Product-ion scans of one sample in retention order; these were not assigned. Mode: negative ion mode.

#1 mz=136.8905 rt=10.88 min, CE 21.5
strong (>30%): 136.8905
medium (5-30%): 93.0331
weak (<5%): 73.1051

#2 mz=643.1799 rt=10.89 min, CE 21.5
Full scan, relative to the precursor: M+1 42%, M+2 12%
strong (>30%): 115.9192 158.9744
medium (5-30%): 52.9443 100.9322 111.9682 125.9584 364.1964

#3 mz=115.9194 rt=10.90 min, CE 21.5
strong (>30%): 115.9193
medium (5-30%): 99.9244
weak (<5%): 70.2234 70.2277

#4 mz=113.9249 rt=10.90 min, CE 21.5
strong (>30%): 68.9943 113.9249
medium (5-30%): 69.9976 97.9299
weak (<5%): 59.0487 70.9419

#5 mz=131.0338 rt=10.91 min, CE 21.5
strong (>30%): 113.9249
medium (5-30%): 70.0285 85.0644 87.0436 98.9378 99.9244 131.0338
weak (<5%): 113.0230

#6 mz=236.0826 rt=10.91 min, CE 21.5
strong (>30%): 91.9298 176.0246 178.0401
medium (5-30%): 103.9187 145.9295 174.0084 185.8770 190.9273 220.0313 236.0834

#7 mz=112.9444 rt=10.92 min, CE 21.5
strong (>30%): 68.9942
weak (<5%): 59.0487

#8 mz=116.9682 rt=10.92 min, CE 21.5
strong (>30%): 99.9243
medium (5-30%): 100.9244 116.9682

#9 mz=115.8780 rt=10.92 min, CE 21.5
strong (>30%): 99.9244
medium (5-30%): 115.8789

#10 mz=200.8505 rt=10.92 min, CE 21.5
strong (>30%): 99.9243
medium (5-30%): 156.8938

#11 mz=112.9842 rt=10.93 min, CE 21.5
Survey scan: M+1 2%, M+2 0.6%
strong (>30%): 68.9942
medium (5-30%): 112.9843
weak (<5%): 59.0487

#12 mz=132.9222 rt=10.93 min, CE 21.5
strong (>30%): 115.9193
medium (5-30%): 100.9322 132.9222
weak (<5%): 116.9196

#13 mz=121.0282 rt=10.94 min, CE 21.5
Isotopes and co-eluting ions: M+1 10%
strong (>30%): 121.0282
weak (<5%): 88.0037 94.0280 100.9244

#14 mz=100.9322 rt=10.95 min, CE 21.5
strong (>30%): 100.9322
medium (5-30%): 99.9244 100.9247
weak (<5%): 100.8990 100.9616 100.9679

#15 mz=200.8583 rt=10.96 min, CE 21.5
strong (>30%): 200.8585
medium (5-30%): 99.9243
weak (<5%): 156.8939

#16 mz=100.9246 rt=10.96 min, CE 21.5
strong (>30%): 100.9246
weak (<5%): 83.9293

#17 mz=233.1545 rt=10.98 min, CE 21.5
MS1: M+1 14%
strong (>30%): 233.1541
weak (<5%): 109.9785 125.1176 188.9408 207.0721

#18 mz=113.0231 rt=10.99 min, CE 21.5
strong (>30%): 68.9943
weak (<5%): 70.5128

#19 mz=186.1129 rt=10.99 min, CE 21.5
strong (>30%): 125.0959 186.1125
medium (5-30%): 115.9193 139.8888 142.8968 158.8917
weak (<5%): 152.0925

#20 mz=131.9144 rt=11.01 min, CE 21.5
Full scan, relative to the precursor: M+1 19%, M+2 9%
strong (>30%): 115.9193
medium (5-30%): 99.9242 100.9322
weak (<5%): 69.9239

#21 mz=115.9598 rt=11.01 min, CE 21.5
strong (>30%): 99.9244
medium (5-30%): 70.7932

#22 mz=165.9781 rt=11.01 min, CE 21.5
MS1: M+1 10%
strong (>30%): 165.9781
weak (<5%): 150.1121

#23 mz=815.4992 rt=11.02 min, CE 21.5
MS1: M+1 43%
strong (>30%): 815.4988
weak (<5%): 120.1608 123.8618 276.8183 331.1654

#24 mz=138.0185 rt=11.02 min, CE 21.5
strong (>30%): 138.0185
medium (5-30%): 108.0202
weak (<5%): 65.0483

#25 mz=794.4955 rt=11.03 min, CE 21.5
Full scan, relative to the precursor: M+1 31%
strong (>30%): 277.2176 279.2330 794.5005
medium (5-30%): 71.0482 71.0529 71.0565 251.2014 252.2057 278.2210 280.2366

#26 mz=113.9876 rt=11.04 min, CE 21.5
strong (>30%): 68.9942 69.9976 97.9298
medium (5-30%): 113.9877
weak (<5%): 57.0329 59.0486 97.9909

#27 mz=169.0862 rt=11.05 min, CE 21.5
strong (>30%): 125.0959 169.0861
medium (5-30%): 70.0585 70.0628 71.0486 83.0488 97.0641 125.0593
weak (<5%): 69.9310 85.9700

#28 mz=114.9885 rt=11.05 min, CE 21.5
strong (>30%): 99.9244
medium (5-30%): 68.9942 97.9298
weak (<5%): 114.9885

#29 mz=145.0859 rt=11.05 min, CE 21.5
strong (>30%): 100.9322 115.9193
medium (5-30%): 99.9243 101.9324 116.9194
weak (<5%): 71.0489 71.0538 83.0485 101.0593 116.9273

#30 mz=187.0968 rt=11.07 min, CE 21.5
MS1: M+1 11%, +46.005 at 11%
strong (>30%): 125.0960 187.0969
medium (5-30%): 113.9251 142.8971 143.8980 158.8921 159.8931
weak (<5%): 59.0123 99.9245 126.0993

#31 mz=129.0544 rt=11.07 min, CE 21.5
strong (>30%): 85.0280 99.9242
medium (5-30%): 84.9370 84.9836 97.9301 129.0544

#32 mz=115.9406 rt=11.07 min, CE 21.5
strong (>30%): 68.8104 99.9243

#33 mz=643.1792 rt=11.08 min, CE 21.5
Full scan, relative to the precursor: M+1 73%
strong (>30%): 115.9193 158.9743
medium (5-30%): 100.9321
weak (<5%): 214.0549 229.1418 236.2448 248.2706 283.8221 314.0443 364.1966

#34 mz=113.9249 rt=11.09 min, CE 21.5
strong (>30%): 113.9249
medium (5-30%): 68.9942 69.9976 97.9298
weak (<5%): 59.0486 70.9448 70.9674 98.9506 104.0314

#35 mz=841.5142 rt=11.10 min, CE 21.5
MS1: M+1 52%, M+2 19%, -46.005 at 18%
strong (>30%): 841.5142
medium (5-30%): 781.5251
weak (<5%): 141.0253 149.9112 279.2340 280.2350 399.1274 473.9800 736.0000 807.6271

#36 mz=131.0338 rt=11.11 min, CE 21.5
strong (>30%): 113.9249
medium (5-30%): 71.0476 71.0528 71.0562 87.0437 98.9377 99.9244 131.0334
weak (<5%): 85.0645 91.0933

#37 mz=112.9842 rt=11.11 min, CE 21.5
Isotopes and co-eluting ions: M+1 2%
strong (>30%): 68.9942
medium (5-30%): 112.9842
weak (<5%): 59.0487

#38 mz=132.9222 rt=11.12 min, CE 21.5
strong (>30%): 115.9193
medium (5-30%): 100.9322 132.9222
weak (<5%): 116.9196

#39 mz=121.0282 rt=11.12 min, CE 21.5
strong (>30%): 121.0282
weak (<5%): 94.0282 110.9229

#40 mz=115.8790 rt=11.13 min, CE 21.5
strong (>30%): 99.9244
medium (5-30%): 70.7861

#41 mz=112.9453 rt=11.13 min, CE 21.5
strong (>30%): 68.9942
weak (<5%): 59.0487

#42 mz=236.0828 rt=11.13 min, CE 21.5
strong (>30%): 176.0245 178.0400
medium (5-30%): 91.9298 103.9186 104.9678 145.9295 146.9367 174.0084 190.9283 236.0834

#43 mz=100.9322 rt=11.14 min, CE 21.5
strong (>30%): 100.9322
medium (5-30%): 99.9244 100.9246
weak (<5%): 100.8971 100.9647

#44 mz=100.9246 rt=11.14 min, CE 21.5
strong (>30%): 100.9322
medium (5-30%): 99.9244 100.9246
weak (<5%): 100.9025 100.9660

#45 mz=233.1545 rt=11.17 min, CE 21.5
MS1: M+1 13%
strong (>30%): 233.1541
weak (<5%): 113.0653 178.9069 188.9422

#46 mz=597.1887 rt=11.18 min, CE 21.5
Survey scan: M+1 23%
strong (>30%): 115.9193 158.9744
medium (5-30%): 100.9321 112.9843
weak (<5%): 56.0478 161.8575 242.9073 255.2323 493.8211

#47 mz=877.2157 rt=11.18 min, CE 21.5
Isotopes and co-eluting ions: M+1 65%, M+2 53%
strong (>30%): 91.0206 165.0399 223.0281 239.0595
medium (5-30%): 70.9973 96.9586 179.0546 297.0468 313.0785
weak (<5%): 74.9894

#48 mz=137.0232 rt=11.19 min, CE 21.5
strong (>30%): 71.0532 71.0567 93.0330 137.0232
medium (5-30%): 71.0483

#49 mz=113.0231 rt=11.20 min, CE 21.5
strong (>30%): 68.9942
weak (<5%): 59.0487

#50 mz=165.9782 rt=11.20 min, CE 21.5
strong (>30%): 165.9780
medium (5-30%): 70.1882
weak (<5%): 70.1923 91.0495 121.4315 126.1792 127.3979 137.4712

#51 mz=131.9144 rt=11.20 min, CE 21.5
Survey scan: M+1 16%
strong (>30%): 115.9193
medium (5-30%): 99.9243
weak (<5%): 100.9320

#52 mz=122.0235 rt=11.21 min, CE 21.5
strong (>30%): 70.5152 94.0284 122.0234
medium (5-30%): 58.3133 70.5110

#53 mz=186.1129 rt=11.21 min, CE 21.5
strong (>30%): 125.0958 186.1127
medium (5-30%): 142.8970 158.8917
weak (<5%): 99.9715 155.9666 180.8233

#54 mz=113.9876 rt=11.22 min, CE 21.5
strong (>30%): 68.9943 69.9976
medium (5-30%): 97.9299 113.9877
weak (<5%): 57.0331

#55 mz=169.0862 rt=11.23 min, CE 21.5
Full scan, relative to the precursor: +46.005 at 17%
strong (>30%): 125.0958 169.0864
medium (5-30%): 97.0644 119.1466 125.0596 151.8918

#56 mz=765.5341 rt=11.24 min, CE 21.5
strong (>30%): 277.2174 278.2208 279.2330 280.2365 765.5272
medium (5-30%): 503.2981 505.3123
weak (<5%): 85.0611 168.0418 504.3076

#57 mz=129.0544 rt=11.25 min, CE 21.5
strong (>30%): 84.9837 85.0281 99.9246 101.0231 101.0599 129.0543
medium (5-30%): 74.8918

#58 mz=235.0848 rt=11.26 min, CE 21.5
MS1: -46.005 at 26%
strong (>30%): 90.9321 145.0158 146.9587
medium (5-30%): 173.0109 226.9553

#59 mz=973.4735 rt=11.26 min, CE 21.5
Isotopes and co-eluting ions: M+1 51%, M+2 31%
strong (>30%): 146.9224 149.9358 193.9261
medium (5-30%): 90.9321 91.9299 147.9196 192.9281
weak (<5%): 102.9322 103.9302 148.9380

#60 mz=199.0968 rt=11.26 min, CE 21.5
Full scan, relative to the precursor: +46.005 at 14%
strong (>30%): 155.1069 156.8942 166.8899 199.0972
medium (5-30%): 96.9248 110.9414 152.9155 152.9809 153.0908

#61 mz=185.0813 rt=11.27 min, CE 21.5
strong (>30%): 140.8988 141.0911 156.8939 185.0811
medium (5-30%): 67.0890 97.8976 123.0798 125.0959 152.0005

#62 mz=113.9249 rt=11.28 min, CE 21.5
strong (>30%): 68.9943 69.9976 113.9249
medium (5-30%): 97.9300
weak (<5%): 61.9571 87.1009

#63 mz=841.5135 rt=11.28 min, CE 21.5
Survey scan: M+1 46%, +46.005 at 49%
strong (>30%): 841.5142
weak (<5%): 59.0396 61.9869 63.0478 181.7873 418.1735 493.7484 804.2547

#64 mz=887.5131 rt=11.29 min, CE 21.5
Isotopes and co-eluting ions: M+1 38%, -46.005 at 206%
strong (>30%): 112.9842
medium (5-30%): 68.9942
weak (<5%): 353.2830

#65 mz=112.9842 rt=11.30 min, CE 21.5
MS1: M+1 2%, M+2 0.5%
strong (>30%): 68.9942
medium (5-30%): 112.9842
weak (<5%): 59.0488 70.9065

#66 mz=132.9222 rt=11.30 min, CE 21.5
strong (>30%): 115.9193
medium (5-30%): 100.9322 132.9222
weak (<5%): 116.9194

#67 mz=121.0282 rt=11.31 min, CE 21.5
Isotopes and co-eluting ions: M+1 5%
strong (>30%): 121.0282
medium (5-30%): 97.2669
weak (<5%): 77.9598 89.1547 94.0284 108.5257

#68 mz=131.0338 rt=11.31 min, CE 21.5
strong (>30%): 87.0436 99.9243 113.9249
medium (5-30%): 85.0646 98.9381 113.0228 131.0340

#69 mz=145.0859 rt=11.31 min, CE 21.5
strong (>30%): 100.9322 115.9193
medium (5-30%): 101.0593 101.9325 116.9195
weak (<5%): 83.0488 99.0800 99.9244 116.9272 145.0858

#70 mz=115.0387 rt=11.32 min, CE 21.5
strong (>30%): 99.9244
medium (5-30%): 68.9942 97.9299
weak (<5%): 53.0490 67.0493 71.0486 111.0118

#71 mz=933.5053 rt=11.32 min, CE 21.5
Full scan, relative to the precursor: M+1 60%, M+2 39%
strong (>30%): 115.9194 158.9745
medium (5-30%): 71.0500 100.9322
weak (<5%): 71.0547 73.8795 99.9244 191.1538 542.8681

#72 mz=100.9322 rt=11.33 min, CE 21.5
strong (>30%): 100.9322
weak (<5%): 51.0075 71.0465 83.9293

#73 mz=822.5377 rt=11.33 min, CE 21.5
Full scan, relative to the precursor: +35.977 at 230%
strong (>30%): 70.0269 277.2174 278.2210 279.2244
medium (5-30%): 173.0932 253.0923 270.0359 278.1913 280.2281 404.3727

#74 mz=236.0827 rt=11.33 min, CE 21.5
strong (>30%): 71.0548 176.0244 178.0401
medium (5-30%): 71.0499 71.0581 91.9299 103.9188 174.0086 221.0508 236.0829

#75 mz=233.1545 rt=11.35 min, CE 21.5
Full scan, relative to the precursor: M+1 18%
strong (>30%): 233.1542
weak (<5%): 63.9204 83.0485 84.9920

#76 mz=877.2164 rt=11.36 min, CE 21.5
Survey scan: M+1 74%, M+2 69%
strong (>30%): 91.0206 165.0400 223.0279 239.0600
medium (5-30%): 96.9585 223.0489 297.0486 313.0798 562.5569
weak (<5%): 691.6572

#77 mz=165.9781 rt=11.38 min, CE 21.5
strong (>30%): 165.9781
weak (<5%): 58.9486

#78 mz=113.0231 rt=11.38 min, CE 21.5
strong (>30%): 68.9943
weak (<5%): 59.0487

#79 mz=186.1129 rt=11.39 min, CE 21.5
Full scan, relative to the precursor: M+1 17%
strong (>30%): 125.0960 186.1126
medium (5-30%): 142.8970 158.8922

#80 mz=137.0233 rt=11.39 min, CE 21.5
strong (>30%): 93.0332 137.0234

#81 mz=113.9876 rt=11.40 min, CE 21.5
strong (>30%): 68.9942 69.9976
medium (5-30%): 97.9298 113.9877

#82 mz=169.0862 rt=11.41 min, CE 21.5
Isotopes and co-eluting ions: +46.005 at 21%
strong (>30%): 125.0959 169.0858
medium (5-30%): 71.0486 97.0647 125.0596

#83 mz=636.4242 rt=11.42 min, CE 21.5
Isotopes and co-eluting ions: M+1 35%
strong (>30%): 367.3575 636.4251
weak (<5%): 118.0857 133.9365 154.9137 231.2918 236.8792 481.1397 491.4233 590.3828

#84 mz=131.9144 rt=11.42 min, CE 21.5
strong (>30%): 115.9194
medium (5-30%): 70.6757 100.9324
weak (<5%): 81.6083 82.4235 99.9243 107.7089

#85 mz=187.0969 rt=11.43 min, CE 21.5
strong (>30%): 125.0959 187.0970
medium (5-30%): 142.8970 143.8976 158.8919 159.8928
weak (<5%): 74.8814 99.9243 143.1065 169.0860

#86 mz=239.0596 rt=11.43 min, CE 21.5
strong (>30%): 195.1383 223.0278
medium (5-30%): 56.0341 154.0624 186.1025 190.1706 209.8137 215.1716

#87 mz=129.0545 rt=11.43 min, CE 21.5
strong (>30%): 71.0472 71.0524 71.0559 85.0278 99.9242 129.0542

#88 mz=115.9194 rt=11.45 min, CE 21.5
strong (>30%): 115.9194
medium (5-30%): 99.9243

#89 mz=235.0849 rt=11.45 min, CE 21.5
strong (>30%): 90.9320 145.0155 146.9590
medium (5-30%): 58.0559 80.0442 102.9319 138.1631

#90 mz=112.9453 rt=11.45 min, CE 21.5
strong (>30%): 68.9942
weak (<5%): 59.0488

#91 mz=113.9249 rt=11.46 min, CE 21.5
strong (>30%): 68.9943 69.9976 113.9249
medium (5-30%): 97.9299
weak (<5%): 100.0730 108.1378

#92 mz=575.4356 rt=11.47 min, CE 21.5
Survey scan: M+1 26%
strong (>30%): 575.4350
medium (5-30%): 63.9388 241.2168 321.1736 333.2116
weak (<5%): 73.8861 183.0000 247.9707 356.8438 367.2960

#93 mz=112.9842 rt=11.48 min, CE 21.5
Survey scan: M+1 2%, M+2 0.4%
strong (>30%): 68.9943
medium (5-30%): 112.9843

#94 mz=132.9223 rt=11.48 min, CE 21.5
strong (>30%): 115.9194
medium (5-30%): 100.9322 132.9222
weak (<5%): 116.9196

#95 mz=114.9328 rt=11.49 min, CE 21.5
strong (>30%): 99.9244 114.9327
medium (5-30%): 68.9943 97.9300
weak (<5%): 95.0417

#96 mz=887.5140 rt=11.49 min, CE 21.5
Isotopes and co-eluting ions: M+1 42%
strong (>30%): 112.9843
medium (5-30%): 68.9943
weak (<5%): 418.4693

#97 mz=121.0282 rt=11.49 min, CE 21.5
strong (>30%): 121.0282
medium (5-30%): 69.8615 69.8658 94.0283
weak (<5%): 52.8269 64.4691 65.6273 81.2279 84.5803 109.4485

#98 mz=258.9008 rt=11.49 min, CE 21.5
strong (>30%): 200.8583
medium (5-30%): 70.8746
weak (<5%): 59.1307 62.6887 70.8710 70.8776 99.9246

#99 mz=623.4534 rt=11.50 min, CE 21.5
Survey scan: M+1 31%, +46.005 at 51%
strong (>30%): 71.0521 125.0960 141.0910 187.0965 243.1234 255.2337 385.2235 499.3633
medium (5-30%): 71.0558 261.1347

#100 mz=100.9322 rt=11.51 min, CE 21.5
strong (>30%): 99.9244 100.9246 100.9322
weak (<5%): 100.8964 100.9024 100.9651 101.0231

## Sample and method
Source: Solanum lycopersicum
MS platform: Thermo Q Exactive Plus Orbitrap
Treatment: control (no waterlogging)
Strain: Moneymaker
Method: C30 reversed phase, negative mode
Material: roots
Extract: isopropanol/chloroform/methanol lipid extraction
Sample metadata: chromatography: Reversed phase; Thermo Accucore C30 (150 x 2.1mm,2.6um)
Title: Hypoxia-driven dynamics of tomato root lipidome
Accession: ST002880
